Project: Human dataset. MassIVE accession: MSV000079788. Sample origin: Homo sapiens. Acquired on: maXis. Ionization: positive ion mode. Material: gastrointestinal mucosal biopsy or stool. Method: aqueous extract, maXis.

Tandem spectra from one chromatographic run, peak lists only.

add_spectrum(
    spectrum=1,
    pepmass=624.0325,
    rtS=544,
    mz=np.array([269.936, 289.944, 331.953, 351.960, 393.970, 413.977, 415.972, 455.985, 475.992, 477.988, 478.986, 540.006, 541.006, 558.014, 622.029, 624.031]),
    intensity=np.array([1, 1, 2, 1, 4, 2, 2, 2, 3, 5, 1, 13, 2, 4, 100, 2])
)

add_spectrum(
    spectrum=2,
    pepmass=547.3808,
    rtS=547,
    mz=np.array([109.077, 123.079, 182.934, 184.071, 198.938, 202.099, 206.061, 215.979, 219.175, 230.059, 264.988, 268.974, 290.869, 384.367, 403.116, 406.985, 451.936, 459.206, 459.249, 493.999, 502.263, 547.379]),
    intensity=np.array([5, 5, 5, 17, 4, 5, 4, 4, 5, 6, 4, 4, 5, 5, 5, 5, 5, 8, 5, 6, 4, 100])
)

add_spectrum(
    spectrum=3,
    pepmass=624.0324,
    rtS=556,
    mz=np.array([331.953, 351.958, 393.971, 413.976, 415.970, 455.985, 457.982, 475.992, 477.988, 540.005, 541.006, 558.014, 622.029, 624.032]),
    intensity=np.array([2, 1, 3, 2, 2, 2, 1, 3, 5, 11, 2, 5, 100, 2])
)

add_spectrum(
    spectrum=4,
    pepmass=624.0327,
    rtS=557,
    mz=np.array([331.953, 351.959, 393.968, 413.977, 415.972, 455.987, 475.992, 477.988, 540.005, 541.006, 558.015, 622.029, 624.032]),
    intensity=np.array([1, 1, 3, 2, 2, 2, 3, 5, 12, 2, 4, 100, 3])
)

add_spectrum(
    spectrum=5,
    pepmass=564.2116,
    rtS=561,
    mz=np.array([101.970, 163.148, 177.962, 184.072, 185.075, 187.103, 203.061, 225.935, 256.080, 256.973, 269.779, 295.139, 298.983, 323.208, 335.134, 340.292, 373.989, 411.202, 472.196, 475.182, 491.179, 498.810]),
    intensity=np.array([12, 10, 10, 100, 11, 11, 10, 12, 11, 10, 11, 10, 14, 10, 12, 11, 11, 13, 10, 13, 11, 13])
)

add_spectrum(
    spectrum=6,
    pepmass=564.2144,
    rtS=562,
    mz=np.array([152.060, 168.991, 171.083, 184.074, 185.073, 190.962, 228.937, 231.941, 243.940, 244.952, 248.082, 265.992, 302.980, 316.971, 334.160, 341.308, 361.748, 421.035, 456.881, 479.707, 490.188, 495.234]),
    intensity=np.array([14, 12, 10, 100, 19, 11, 14, 11, 10, 10, 11, 10, 13, 11, 10, 11, 12, 10, 11, 12, 14, 10])
)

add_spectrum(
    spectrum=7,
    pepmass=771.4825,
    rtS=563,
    mz=np.array([115.052, 120.083, 129.104, 159.090, 181.095, 184.073, 186.131, 201.107, 240.137, 257.152, 341.301, 376.427, 405.310, 411.210, 411.271, 443.239, 473.917, 565.817, 623.284, 653.278, 688.348, 771.483]),
    intensity=np.array([13, 12, 28, 21, 13, 13, 12, 17, 13, 15, 31, 13, 13, 13, 20, 14, 15, 13, 13, 12, 13, 100])
)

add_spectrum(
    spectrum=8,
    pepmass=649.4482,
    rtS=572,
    mz=np.array([103.999, 204.944, 209.096, 247.234, 292.879, 313.815, 315.193, 328.368, 349.826, 356.835, 366.884, 444.927, 455.361, 469.548, 475.218, 479.215, 484.110, 541.169, 568.425, 622.108, 636.308, 649.447]),
    intensity=np.array([2, 2, 2, 2, 3, 3, 2, 2, 3, 2, 2, 2, 2, 2, 4, 2, 2, 3, 3, 2, 3, 100])
)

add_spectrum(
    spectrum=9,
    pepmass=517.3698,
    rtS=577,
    mz=np.array([87.961, 136.926, 140.009, 156.967, 165.089, 181.025, 196.981, 202.077, 240.082, 249.013, 278.879, 282.031, 314.001, 316.161, 339.151, 367.118, 454.195, 459.236, 460.965, 466.310, 474.714, 517.370]),
    intensity=np.array([2, 1, 1, 2, 1, 1, 2, 1, 2, 1, 1, 2, 2, 1, 2, 1, 1, 2, 2, 2, 2, 100])
)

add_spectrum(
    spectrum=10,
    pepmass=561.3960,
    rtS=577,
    mz=np.array([99.078, 113.032, 117.072, 120.081, 125.000, 155.009, 173.129, 174.086, 194.947, 196.961, 233.959, 247.052, 251.122, 260.173, 279.972, 321.863, 351.020, 389.299, 390.309, 415.122, 492.689, 561.398]),
    intensity=np.array([11, 11, 11, 13, 11, 16, 11, 11, 10, 12, 11, 11, 13, 12, 11, 13, 12, 19, 14, 11, 11, 100])
)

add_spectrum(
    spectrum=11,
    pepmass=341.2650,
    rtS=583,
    mz=np.array([105.070, 113.974, 149.063, 164.010, 171.007, 173.140, 177.981, 180.162, 189.020, 200.014, 208.958, 240.203, 240.893, 246.878, 252.210, 262.963, 264.271, 269.081, 320.245, 321.209, 335.003, 341.265]),
    intensity=np.array([6, 5, 6, 6, 5, 6, 5, 5, 6, 6, 6, 6, 5, 5, 6, 5, 5, 9, 6, 5, 10, 100])
)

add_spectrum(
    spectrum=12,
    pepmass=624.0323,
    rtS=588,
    mz=np.array([289.943, 331.953, 351.961, 393.970, 413.975, 415.972, 455.986, 475.992, 477.988, 540.005, 541.007, 558.016, 622.029, 624.031]),
    intensity=np.array([1, 2, 1, 3, 2, 2, 3, 3, 5, 12, 1, 5, 100, 3])
)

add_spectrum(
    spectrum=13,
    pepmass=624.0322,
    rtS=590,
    mz=np.array([289.943, 331.953, 351.959, 393.970, 395.968, 413.976, 415.971, 455.988, 457.984, 475.992, 477.988, 540.006, 541.008, 558.016, 622.029, 624.033]),
    intensity=np.array([1, 2, 1, 3, 1, 2, 2, 3, 1, 3, 5, 12, 2, 4, 100, 2])
)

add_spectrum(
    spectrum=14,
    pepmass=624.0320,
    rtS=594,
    mz=np.array([289.942, 331.953, 351.958, 393.968, 413.976, 415.970, 455.986, 475.993, 477.989, 540.005, 541.006, 558.015, 622.029, 624.030]),
    intensity=np.array([1, 1, 1, 2, 2, 2, 3, 4, 4, 11, 1, 4, 100, 2])
)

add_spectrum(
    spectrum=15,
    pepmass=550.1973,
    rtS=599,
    mz=np.array([167.059, 170.916, 197.925, 211.915, 227.948, 229.928, 230.931, 239.944, 240.950, 241.013, 243.957, 245.958, 247.941, 255.947, 258.106, 284.102, 285.952, 285.998, 336.176, 354.223, 360.392, 388.109]),
    intensity=np.array([14, 12, 16, 36, 31, 31, 14, 17, 23, 13, 15, 24, 43, 18, 15, 12, 100, 12, 15, 12, 12, 13])
)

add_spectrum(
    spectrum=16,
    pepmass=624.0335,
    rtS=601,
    mz=np.array([331.953, 351.960, 393.970, 413.975, 415.970, 455.987, 475.991, 477.988, 540.004, 541.008, 558.015, 622.028, 624.032]),
    intensity=np.array([2, 1, 3, 2, 2, 3, 3, 4, 11, 2, 4, 100, 2])
)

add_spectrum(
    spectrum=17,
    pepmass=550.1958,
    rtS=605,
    mz=np.array([184.930, 194.923, 209.935, 211.914, 212.923, 227.945, 229.927, 230.930, 239.946, 245.959, 247.937, 252.075, 254.933, 255.941, 257.959, 273.952, 283.953, 285.952, 286.954, 287.138, 291.168, 486.183]),
    intensity=np.array([19, 11, 18, 50, 22, 36, 92, 23, 19, 20, 36, 14, 10, 15, 18, 23, 13, 100, 26, 9, 11, 11])
)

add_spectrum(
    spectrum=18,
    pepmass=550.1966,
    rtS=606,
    mz=np.array([169.904, 183.921, 184.928, 185.935, 202.943, 209.935, 211.916, 212.923, 227.947, 229.926, 230.936, 239.947, 245.956, 247.939, 255.940, 257.957, 258.959, 283.957, 285.952, 286.954, 336.171, 486.189]),
    intensity=np.array([12, 13, 16, 16, 14, 25, 49, 22, 40, 79, 15, 28, 14, 40, 26, 15, 12, 12, 100, 13, 14, 14])
)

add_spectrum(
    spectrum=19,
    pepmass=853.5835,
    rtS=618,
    mz=np.array([243.132, 258.147, 283.145, 339.292, 371.223, 387.275, 417.198, 434.288, 442.762, 474.258, 487.201, 500.734, 554.292, 571.985, 588.412, 620.731, 659.297, 661.309, 764.348, 794.816, 813.383, 853.581]),
    intensity=np.array([10, 8, 9, 8, 8, 7, 8, 7, 8, 8, 8, 8, 8, 10, 9, 8, 8, 8, 8, 8, 8, 100])
)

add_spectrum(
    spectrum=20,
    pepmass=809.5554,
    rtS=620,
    mz=np.array([110.097, 130.065, 184.073, 212.122, 213.114, 217.131, 225.156, 226.151, 227.120, 227.183, 272.178, 358.143, 364.225, 369.238, 388.195, 470.285, 470.522, 483.887, 495.263, 501.580, 526.158, 809.558]),
    intensity=np.array([3, 6, 10, 3, 4, 3, 4, 6, 4, 3, 3, 3, 3, 4, 3, 3, 3, 3, 3, 4, 3, 100])
)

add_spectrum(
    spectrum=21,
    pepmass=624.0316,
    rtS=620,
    mz=np.array([287.947, 289.942, 331.953, 351.959, 393.969, 413.976, 415.971, 455.987, 475.991, 477.988, 540.005, 541.009, 558.014, 622.029, 624.033]),
    intensity=np.array([1, 1, 2, 1, 3, 2, 2, 3, 4, 5, 11, 2, 4, 100, 2])
)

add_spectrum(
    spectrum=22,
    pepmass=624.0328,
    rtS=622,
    mz=np.array([289.941, 331.952, 351.959, 393.970, 413.976, 415.971, 455.987, 475.993, 477.987, 540.005, 541.007, 558.016, 622.029, 624.030]),
    intensity=np.array([1, 2, 1, 3, 2, 2, 3, 3, 5, 12, 1, 4, 100, 3])
)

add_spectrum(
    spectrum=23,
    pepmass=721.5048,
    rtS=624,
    mz=np.array([128.151, 129.098, 165.002, 170.047, 184.069, 210.963, 214.116, 220.182, 221.142, 223.153, 226.985, 270.197, 285.177, 372.868, 385.176, 463.208, 468.154, 468.235, 469.156, 490.242, 638.079, 721.503]),
    intensity=np.array([2, 2, 2, 2, 2, 2, 2, 2, 2, 2, 2, 2, 3, 2, 2, 2, 2, 2, 2, 3, 2, 100])
)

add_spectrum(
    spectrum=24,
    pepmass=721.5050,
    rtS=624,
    mz=np.array([110.073, 117.095, 133.060, 151.076, 152.060, 154.065, 169.097, 170.997, 184.072, 213.024, 265.186, 305.139, 318.689, 336.182, 364.350, 457.229, 457.552, 472.775, 547.109, 692.858, 718.413, 721.504]),
    intensity=np.array([2, 2, 3, 2, 2, 2, 2, 2, 4, 2, 2, 2, 2, 2, 2, 2, 2, 2, 2, 2, 2, 100])
)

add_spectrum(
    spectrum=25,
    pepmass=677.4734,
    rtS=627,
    mz=np.array([184.069, 209.025, 245.142, 272.084, 311.703, 314.123, 318.921, 341.175, 345.172, 346.161, 349.228, 349.269, 354.156, 365.072, 370.255, 433.224, 466.920, 489.232, 560.468, 564.720, 614.333, 677.471]),
    intensity=np.array([4, 3, 2, 2, 2, 2, 2, 3, 3, 3, 5, 3, 3, 3, 2, 2, 2, 2, 2, 2, 2, 100])
)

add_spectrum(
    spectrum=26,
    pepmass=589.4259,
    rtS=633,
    mz=np.array([103.073, 136.062, 152.060, 184.951, 223.038, 229.065, 266.982, 321.125, 326.005, 353.262, 363.050, 376.122, 399.791, 413.988, 471.130, 478.320, 486.983, 536.375, 545.121, 587.074, 587.492, 589.427]),
    intensity=np.array([4, 5, 3, 4, 4, 4, 4, 4, 5, 9, 4, 5, 6, 4, 4, 4, 4, 4, 4, 4, 6, 100])
)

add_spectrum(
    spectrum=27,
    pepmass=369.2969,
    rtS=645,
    mz=np.array([97.967, 97.981, 113.968, 122.069, 124.086, 133.072, 144.932, 147.123, 167.036, 179.986, 188.015, 199.025, 201.981, 210.121, 232.829, 262.806, 287.992, 298.004, 298.124, 324.886, 339.216, 369.297]),
    intensity=np.array([8, 8, 9, 9, 10, 10, 8, 9, 9, 9, 10, 8, 10, 8, 8, 10, 9, 8, 8, 9, 13, 100])
)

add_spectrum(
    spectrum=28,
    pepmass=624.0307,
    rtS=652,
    mz=np.array([289.941, 331.952, 351.957, 393.968, 413.973, 415.970, 455.985, 475.990, 477.986, 540.002, 541.006, 558.012, 622.027, 624.030]),
    intensity=np.array([1, 2, 2, 3, 2, 3, 3, 3, 4, 12, 2, 5, 100, 3])
)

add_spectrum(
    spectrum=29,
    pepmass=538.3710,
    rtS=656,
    mz=np.array([155.006, 156.958, 198.047, 206.021, 214.113, 232.063, 279.074, 344.989, 358.194, 360.213, 364.348, 366.363, 395.069, 397.357, 397.415, 398.362, 399.351, 400.359, 417.239, 433.328, 477.177, 497.268]),
    intensity=np.array([23, 12, 15, 13, 12, 13, 14, 15, 12, 12, 12, 18, 22, 100, 12, 72, 13, 17, 13, 12, 12, 13])
)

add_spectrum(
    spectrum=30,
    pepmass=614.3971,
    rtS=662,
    mz=np.array([202.029, 210.035, 238.063, 239.056, 250.064, 256.076, 263.079, 264.086, 269.083, 276.089, 277.090, 278.096, 291.105, 295.095, 296.101, 309.113, 332.142, 333.150, 334.160, 335.163, 336.160, 352.165]),
    intensity=np.array([15, 15, 12, 17, 13, 20, 16, 15, 13, 16, 23, 14, 14, 27, 11, 16, 41, 11, 100, 36, 16, 21])
)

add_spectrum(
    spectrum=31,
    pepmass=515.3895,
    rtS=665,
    mz=np.array([125.096, 162.981, 189.159, 214.064, 215.065, 215.127, 216.104, 228.997, 240.187, 246.970, 289.934, 299.124, 300.815, 301.156, 332.918, 343.181, 376.231, 393.296, 405.743, 435.735, 459.349, 515.389]),
    intensity=np.array([6, 5, 5, 6, 6, 5, 6, 5, 5, 6, 5, 6, 6, 8, 5, 5, 6, 5, 6, 5, 5, 100])
)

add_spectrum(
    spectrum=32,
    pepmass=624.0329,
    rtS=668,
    mz=np.array([289.943, 331.953, 351.958, 393.970, 413.975, 415.970, 455.984, 457.984, 475.993, 477.989, 540.005, 541.006, 558.015, 622.029, 624.034]),
    intensity=np.array([1, 2, 1, 3, 3, 1, 2, 1, 3, 5, 13, 2, 4, 100, 3])
)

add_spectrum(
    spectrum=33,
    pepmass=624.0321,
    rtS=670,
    mz=np.array([287.948, 289.943, 329.958, 331.953, 351.957, 353.955, 393.969, 413.976, 415.972, 455.986, 475.992, 477.987, 540.006, 541.008, 558.016, 622.029, 624.033]),
    intensity=np.array([1, 2, 1, 3, 1, 1, 5, 2, 2, 2, 3, 6, 12, 2, 6, 100, 3])
)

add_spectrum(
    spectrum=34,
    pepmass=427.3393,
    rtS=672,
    mz=np.array([126.977, 127.992, 133.988, 147.994, 155.038, 155.061, 165.163, 166.079, 177.120, 203.141, 230.150, 233.194, 241.152, 242.940, 248.007, 272.230, 274.027, 321.194, 329.240, 339.926, 425.288, 427.339]),
    intensity=np.array([8, 7, 8, 7, 7, 8, 7, 8, 8, 7, 8, 10, 12, 8, 11, 10, 7, 7, 7, 8, 7, 100])
)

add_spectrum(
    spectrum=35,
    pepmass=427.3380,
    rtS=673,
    mz=np.array([103.142, 112.999, 115.958, 131.928, 145.071, 147.041, 172.054, 199.025, 218.020, 224.951, 248.868, 252.911, 266.040, 270.868, 283.104, 290.889, 296.233, 313.276, 337.226, 337.851, 382.265, 427.336]),
    intensity=np.array([12, 15, 13, 12, 14, 11, 14, 14, 12, 14, 15, 12, 13, 14, 12, 13, 15, 11, 12, 14, 12, 100])
)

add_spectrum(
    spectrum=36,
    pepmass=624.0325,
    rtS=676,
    mz=np.array([289.941, 291.939, 331.953, 351.960, 353.954, 393.971, 413.976, 415.972, 455.986, 457.981, 475.992, 477.988, 540.004, 541.009, 558.015, 622.029, 624.032]),
    intensity=np.array([2, 1, 2, 1, 1, 3, 2, 2, 3, 2, 3, 5, 14, 1, 4, 100, 3])
)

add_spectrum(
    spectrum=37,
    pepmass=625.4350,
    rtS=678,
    mz=np.array([125.990, 289.943, 290.925, 311.947, 329.957, 331.954, 351.960, 393.970, 394.971, 413.975, 415.973, 455.984, 457.984, 475.991, 477.988, 478.988, 540.003, 541.010, 558.015, 559.017, 622.028, 623.031]),
    intensity=np.array([2, 3, 2, 2, 3, 3, 2, 5, 2, 2, 3, 4, 2, 4, 8, 2, 15, 5, 6, 2, 100, 41])
)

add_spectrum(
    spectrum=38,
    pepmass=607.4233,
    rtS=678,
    mz=np.array([129.972, 141.969, 142.007, 143.981, 159.983, 170.003, 184.017, 188.011, 198.036, 212.051, 226.065, 268.109, 310.159, 311.165, 312.170, 327.157, 329.174, 347.189, 351.226, 351.286, 352.230, 411.212]),
    intensity=np.array([11, 10, 6, 6, 7, 17, 11, 11, 10, 8, 5, 6, 18, 22, 7, 7, 19, 15, 100, 6, 21, 5])
)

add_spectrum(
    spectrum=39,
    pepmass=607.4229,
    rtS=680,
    mz=np.array([113.975, 115.956, 127.992, 141.972, 142.006, 151.992, 159.980, 170.002, 173.995, 184.020, 188.013, 198.033, 202.029, 308.144, 310.157, 311.165, 312.171, 328.174, 329.175, 347.184, 351.226, 352.227]),
    intensity=np.array([15, 11, 21, 15, 24, 20, 11, 30, 11, 33, 31, 12, 20, 16, 49, 35, 15, 11, 29, 28, 100, 22])
)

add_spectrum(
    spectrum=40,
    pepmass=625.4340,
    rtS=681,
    mz=np.array([125.991, 287.949, 289.944, 290.930, 311.947, 331.952, 351.958, 353.955, 369.209, 393.969, 413.974, 415.970, 455.985, 456.985, 475.992, 477.987, 478.989, 540.006, 541.006, 558.014, 622.028, 623.030]),
    intensity=np.array([1, 1, 2, 1, 1, 3, 2, 2, 1, 6, 2, 2, 5, 1, 3, 6, 3, 15, 4, 5, 100, 37])
)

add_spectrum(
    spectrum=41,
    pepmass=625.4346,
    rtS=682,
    mz=np.array([269.934, 289.943, 290.929, 310.157, 331.952, 351.960, 369.209, 373.965, 393.968, 413.976, 415.971, 455.986, 456.993, 475.992, 477.988, 478.991, 540.005, 541.006, 558.015, 559.017, 622.028, 623.031]),
    intensity=np.array([2, 2, 2, 2, 4, 3, 3, 2, 6, 3, 3, 3, 2, 4, 7, 2, 16, 4, 6, 1, 100, 35])
)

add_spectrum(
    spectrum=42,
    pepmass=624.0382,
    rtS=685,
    mz=np.array([269.938, 289.946, 291.942, 331.956, 351.964, 393.974, 413.980, 415.976, 455.990, 475.999, 477.993, 540.011, 541.012, 558.021, 622.036, 624.039]),
    intensity=np.array([1, 1, 1, 3, 2, 3, 3, 3, 3, 3, 6, 13, 2, 5, 100, 3])
)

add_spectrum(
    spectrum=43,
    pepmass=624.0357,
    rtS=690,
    mz=np.array([289.944, 331.953, 351.962, 353.957, 393.970, 413.976, 415.973, 455.988, 475.993, 477.988, 540.006, 541.007, 558.017, 622.030, 624.033]),
    intensity=np.array([2, 2, 2, 1, 4, 2, 2, 3, 2, 5, 14, 2, 5, 100, 3])
)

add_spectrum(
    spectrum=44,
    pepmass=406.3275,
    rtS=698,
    mz=np.array([108.975, 123.015, 123.116, 125.003, 126.076, 145.014, 166.004, 177.070, 192.027, 213.056, 257.953, 273.074, 285.118, 321.206, 327.802, 328.134, 339.224, 345.186, 348.277, 360.321, 361.328, 406.329]),
    intensity=np.array([9, 11, 9, 9, 9, 14, 9, 9, 10, 10, 10, 10, 9, 14, 9, 10, 33, 9, 12, 100, 13, 28])
)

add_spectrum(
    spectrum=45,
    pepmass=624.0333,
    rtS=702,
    mz=np.array([289.943, 331.954, 351.959, 393.971, 413.978, 415.973, 455.988, 457.982, 475.992, 477.989, 540.006, 541.008, 558.018, 559.018, 622.029, 624.033]),
    intensity=np.array([1, 2, 1, 3, 2, 1, 3, 1, 3, 5, 14, 1, 5, 1, 100, 3])
)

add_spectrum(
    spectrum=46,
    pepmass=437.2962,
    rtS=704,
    mz=np.array([97.967, 109.101, 112.998, 141.929, 141.956, 142.003, 151.011, 159.970, 169.024, 173.007, 176.981, 182.074, 186.081, 210.035, 223.948, 237.052, 266.164, 272.047, 311.154, 311.215, 331.172, 333.172]),
    intensity=np.array([17, 10, 80, 11, 27, 14, 10, 23, 100, 14, 16, 11, 11, 11, 12, 12, 15, 11, 12, 11, 11, 10])
)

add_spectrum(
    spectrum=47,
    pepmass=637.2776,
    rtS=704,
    mz=np.array([131.987, 147.112, 226.151, 239.035, 295.097, 337.010, 350.884, 371.282, 375.280, 388.165, 393.070, 394.073, 395.087, 426.691, 469.100, 525.157, 526.166, 530.350, 581.217, 582.220, 602.021, 637.277]),
    intensity=np.array([7, 9, 6, 14, 18, 40, 6, 7, 7, 8, 46, 12, 7, 6, 12, 49, 12, 7, 100, 27, 8, 31])
)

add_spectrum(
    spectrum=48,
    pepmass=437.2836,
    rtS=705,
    mz=np.array([112.995, 131.982, 140.025, 141.953, 159.979, 166.006, 169.019, 169.051, 184.884, 186.015, 187.916, 193.010, 208.109, 212.051, 238.063, 253.063, 260.080, 307.099, 331.167, 333.791, 340.206, 397.355]),
    intensity=np.array([100, 7, 7, 16, 9, 7, 72, 7, 8, 7, 7, 7, 8, 7, 7, 7, 8, 8, 11, 7, 7, 7])
)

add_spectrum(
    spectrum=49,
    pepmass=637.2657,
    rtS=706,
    mz=np.array([141.059, 147.107, 161.123, 163.005, 189.151, 239.033, 295.092, 337.002, 338.005, 393.061, 393.115, 394.066, 395.066, 469.088, 470.093, 525.146, 526.150, 527.156, 581.207, 582.209, 583.210, 637.266]),
    intensity=np.array([2, 9, 2, 2, 2, 7, 3, 39, 8, 50, 2, 7, 3, 6, 3, 37, 12, 3, 100, 33, 10, 26])
)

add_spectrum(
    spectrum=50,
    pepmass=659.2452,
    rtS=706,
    mz=np.array([129.100, 139.005, 146.966, 159.087, 187.996, 202.014, 254.083, 260.077, 265.063, 301.123, 312.112, 337.002, 344.266, 365.297, 412.069, 496.586, 551.492, 581.213, 582.208, 583.221, 616.406, 659.244]),
    intensity=np.array([3, 3, 2, 2, 4, 3, 3, 3, 3, 6, 3, 4, 4, 3, 3, 3, 3, 3, 3, 5, 3, 100])
)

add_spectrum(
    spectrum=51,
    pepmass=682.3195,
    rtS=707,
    mz=np.array([319.690, 323.196, 330.074, 333.922, 341.097, 382.249, 394.085, 395.062, 411.122, 412.185, 414.174, 424.095, 470.086, 525.162, 526.152, 581.207, 582.208, 583.207, 631.157, 637.265, 638.271, 639.270]),
    intensity=np.array([12, 15, 14, 12, 11, 14, 15, 14, 12, 18, 11, 11, 18, 24, 16, 100, 52, 15, 13, 65, 52, 33])
)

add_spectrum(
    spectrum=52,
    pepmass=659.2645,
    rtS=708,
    mz=np.array([136.072, 137.117, 184.068, 209.182, 215.111, 232.949, 251.142, 279.279, 301.130, 311.155, 312.198, 344.282, 350.246, 354.219, 362.179, 363.197, 380.254, 576.855, 583.223, 616.156, 639.287, 659.264]),
    intensity=np.array([5, 6, 5, 5, 5, 5, 5, 5, 12, 8, 6, 18, 6, 5, 6, 7, 8, 5, 8, 8, 6, 100])
)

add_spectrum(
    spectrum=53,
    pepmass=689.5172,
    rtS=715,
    mz=np.array([120.081, 135.063, 147.048, 158.963, 184.073, 213.082, 221.219, 227.999, 245.048, 254.307, 273.166, 284.293, 349.264, 371.166, 399.715, 408.261, 416.264, 417.234, 444.957, 470.199, 587.010, 689.514]),
    intensity=np.array([8, 8, 9, 9, 8, 8, 9, 11, 9, 8, 8, 10, 8, 8, 11, 9, 9, 9, 10, 9, 9, 100])
)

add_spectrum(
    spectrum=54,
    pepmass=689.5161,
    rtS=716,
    mz=np.array([109.104, 129.101, 135.120, 159.089, 175.113, 213.166, 213.965, 247.212, 249.217, 264.264, 307.892, 329.976, 339.248, 395.143, 420.974, 470.182, 494.226, 515.670, 540.111, 627.564, 668.439, 689.516]),
    intensity=np.array([11, 10, 9, 13, 10, 9, 9, 11, 10, 11, 10, 9, 10, 11, 11, 10, 11, 12, 9, 10, 10, 100])
)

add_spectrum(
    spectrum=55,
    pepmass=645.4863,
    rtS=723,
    mz=np.array([143.985, 153.084, 156.994, 180.869, 185.020, 192.026, 198.033, 224.026, 288.125, 313.271, 320.992, 334.158, 341.292, 347.182, 352.219, 365.218, 374.038, 387.970, 392.935, 407.786, 552.887, 645.488]),
    intensity=np.array([12, 10, 11, 10, 13, 11, 12, 10, 10, 12, 11, 11, 10, 14, 10, 12, 13, 10, 10, 10, 10, 100])
)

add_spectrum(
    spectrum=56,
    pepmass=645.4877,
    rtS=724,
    mz=np.array([127.976, 129.084, 137.051, 144.955, 170.000, 190.942, 200.004, 204.090, 241.071, 264.266, 335.289, 369.260, 383.041, 388.205, 404.229, 463.758, 513.656, 520.513, 563.076, 564.185, 568.257, 645.488]),
    intensity=np.array([11, 10, 12, 11, 17, 12, 10, 12, 11, 10, 10, 12, 10, 12, 12, 10, 13, 12, 11, 12, 10, 100])
)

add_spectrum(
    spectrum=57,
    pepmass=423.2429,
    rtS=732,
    mz=np.array([98.970, 142.996, 153.019, 158.991, 160.986, 170.993, 173.008, 174.986, 176.981, 181.047, 184.981, 185.006, 187.021, 189.000, 190.997, 198.995, 199.020, 203.016, 213.038, 341.192, 359.197, 361.194]),
    intensity=np.array([35, 41, 48, 65, 36, 70, 98, 100, 56, 76, 90, 69, 53, 87, 58, 57, 38, 45, 43, 65, 44, 35])
)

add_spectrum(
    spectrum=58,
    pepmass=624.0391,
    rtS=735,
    mz=np.array([331.957, 353.958, 393.973, 395.971, 413.981, 415.975, 455.992, 457.988, 475.998, 477.992, 540.010, 541.013, 558.021, 622.036, 624.039]),
    intensity=np.array([2, 1, 3, 1, 2, 2, 3, 1, 3, 6, 13, 2, 4, 100, 2])
)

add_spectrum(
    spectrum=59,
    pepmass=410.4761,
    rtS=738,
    mz=np.array([97.973, 107.086, 115.973, 117.065, 142.997, 145.037, 156.032, 165.114, 169.982, 170.996, 191.003, 197.100, 199.032, 210.095, 212.018, 242.284, 255.094, 274.192, 349.317, 356.794, 380.814, 410.476]),
    intensity=np.array([7, 8, 7, 7, 8, 10, 8, 7, 7, 10, 7, 7, 8, 7, 7, 8, 7, 8, 8, 7, 8, 100])
)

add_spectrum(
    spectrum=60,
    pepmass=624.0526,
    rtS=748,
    mz=np.array([269.944, 289.951, 290.936, 331.963, 353.964, 373.974, 393.982, 413.990, 415.986, 456.001, 476.007, 478.004, 540.023, 541.027, 558.033, 622.049, 624.050]),
    intensity=np.array([1, 2, 1, 3, 1, 1, 3, 3, 2, 3, 4, 7, 14, 2, 4, 100, 2])
)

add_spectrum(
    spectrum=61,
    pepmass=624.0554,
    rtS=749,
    mz=np.array([289.952, 331.965, 351.971, 353.970, 391.985, 393.983, 413.991, 415.987, 456.002, 458.001, 476.010, 478.005, 540.024, 541.025, 558.035, 622.051, 624.054]),
    intensity=np.array([1, 2, 2, 1, 1, 5, 2, 3, 5, 2, 3, 5, 14, 2, 6, 100, 3])
)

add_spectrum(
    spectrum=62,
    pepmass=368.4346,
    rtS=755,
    mz=np.array([112.989, 115.956, 116.054, 116.977, 123.120, 131.989, 133.979, 139.046, 160.977, 184.079, 185.016, 187.012, 200.155, 201.031, 231.190, 239.056, 241.166, 258.159, 263.046, 301.141, 307.138, 368.436]),
    intensity=np.array([9, 8, 12, 9, 11, 8, 8, 11, 9, 9, 9, 9, 9, 9, 9, 8, 9, 10, 9, 10, 10, 100])
)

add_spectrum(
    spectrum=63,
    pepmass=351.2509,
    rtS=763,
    mz=np.array([98.984, 104.109, 105.110, 110.099, 125.000, 126.005, 148.085, 160.991, 166.074, 184.074, 185.017, 185.077, 197.130, 207.998, 254.140, 264.270, 265.276, 273.079, 289.797, 306.897, 308.152, 349.203]),
    intensity=np.array([8, 6, 7, 7, 15, 6, 7, 7, 7, 100, 7, 11, 7, 9, 6, 54, 9, 6, 6, 7, 6, 6])
)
